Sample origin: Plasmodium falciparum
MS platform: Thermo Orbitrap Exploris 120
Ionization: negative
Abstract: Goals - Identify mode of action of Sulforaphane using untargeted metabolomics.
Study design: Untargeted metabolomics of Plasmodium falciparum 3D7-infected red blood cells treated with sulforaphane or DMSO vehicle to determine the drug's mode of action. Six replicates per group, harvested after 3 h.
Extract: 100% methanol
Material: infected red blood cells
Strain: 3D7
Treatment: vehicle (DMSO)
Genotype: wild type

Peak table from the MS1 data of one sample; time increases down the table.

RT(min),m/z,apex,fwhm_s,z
2.73,609.510,2.0e5,22,1
2.73,609.474,1.7e5,27,-
2.73,562.521,1.6e5,56,-
2.73,653.479,9.8e4,26,-
2.73,650.368,9.4e4,20,-
2.75,297.243,5.9e5,38,-
2.75,807.559,5.9e5,47,-
2.75,763.512,5.7e5,44,-
2.75,195.139,3.4e5,22,-
2.75,636.493,3.2e5,35,-
2.75,711.521,2.8e5,35,-
2.75,330.252,2.4e5,25,-
2.75,659.526,2.1e5,27,-
2.75,588.367,1.9e5,31,-
2.75,686.477,1.6e5,41,-
2.75,479.374,1.5e5,16,-
2.75,616.362,1.4e5,26,-
2.75,856.572,1.4e5,27,-
2.75,93.618,1.1e5,22,-
2.75,634.514,1.0e5,17,-
2.75,566.552,1.0e5,4,-
2.75,546.320,9.4e4,10,-
2.75,645.450,9.3e4,17,-
2.75,828.576,7.7e4,7,-
2.75,169.098,7.2e4,5,-
2.75,673.504,7.2e4,9,-
2.76,213.186,3.0e5,26,-
2.76,484.276,2.7e5,28,-
2.76,281.259,1.8e5,24,-
2.76,331.264,1.5e5,23,-
2.76,657.510,1.3e5,24,-
2.76,457.296,8.4e4,7,-
2.78,302.221,5.7e5,27,-
2.78,267.233,4.8e5,27,1
2.78,295.228,3.3e5,23,-
2.78,687.521,3.3e5,32,1
2.78,220.147,2.5e5,9,-
2.78,538.522,2.3e5,52,1
2.78,641.516,1.2e5,30,-
2.78,509.477,1.2e5,14,-
2.78,631.495,1.1e5,21,-
2.79,713.496,6.7e5,54,-
2.79,804.577,5.0e5,46,-
2.79,200.174,4.3e5,23,-
2.79,790.540,4.3e5,47,1
2.79,635.526,3.8e5,30,1
2.79,90.952,2.9e5,50,-
2.79,237.109,2.9e5,12,-
2.79,564.536,2.3e5,40,-
2.79,250.145,2.1e5,30,-
2.79,532.305,2.0e5,36,-
2.79,299.259,2.0e5,25,-
2.79,758.572,1.7e5,36,-
2.79,535.493,1.6e5,31,-
2.79,622.336,1.6e5,29,-
2.79,752.525,1.6e5,53,-
2.79,91.063,1.4e5,47,-
2.79,278.148,1.1e5,22,-
2.79,814.524,1.0e5,18,-
2.79,750.508,9.5e4,8,-
2.79,305.240,7.4e4,10,-
2.81,780.540,3.3e5,40,1
2.81,897.606,2.8e5,27,-
2.81,873.606,2.4e5,44,-
2.81,271.228,2.0e5,32,-
2.81,267.160,1.3e5,22,-
2.81,94.178,9.1e4,35,-
2.82,790.560,1.8e5,28,1
2.82,183.139,1.4e5,30,-
2.82,82.057,1.4e5,54,-
2.82,778.579,1.1e5,10,-
2.84,599.321,5.7e5,30,-
2.84,185.155,4.7e5,22,-
2.84,611.526,4.4e5,47,1
2.84,674.485,3.7e5,81,-
2.84,735.530,2.8e5,39,-
2.84,255.224,2.0e5,23,-
2.84,802.560,1.7e5,47,-
2.84,225.186,1.6e5,22,-
2.85,91.287,6.0e5,48,-
2.85,896.603,4.8e5,42,-
2.85,315.197,1.7e5,26,-
2.85,311.238,1.6e5,26,-
2.85,255.226,1.5e5,15,-
2.85,298.247,1.5e5,27,-
2.85,311.223,1.3e5,14,-
2.85,91.398,1.2e5,45,-
2.85,400.253,1.1e5,13,-
2.85,313.239,1.0e5,13,-
2.85,520.268,9.9e4,12,-
2.85,93.842,9.9e4,40,-
2.85,874.612,8.9e4,25,-
2.87,722.514,6.5e5,51,-
2.87,257.240,4.3e5,28,-
2.87,522.284,3.2e5,30,1
2.87,805.580,2.7e5,38,1
2.87,388.155,2.5e5,29,-
2.87,833.575,2.0e5,43,-
2.87,94.066,1.8e5,47,-
2.87,84.948,1.1e5,48,-
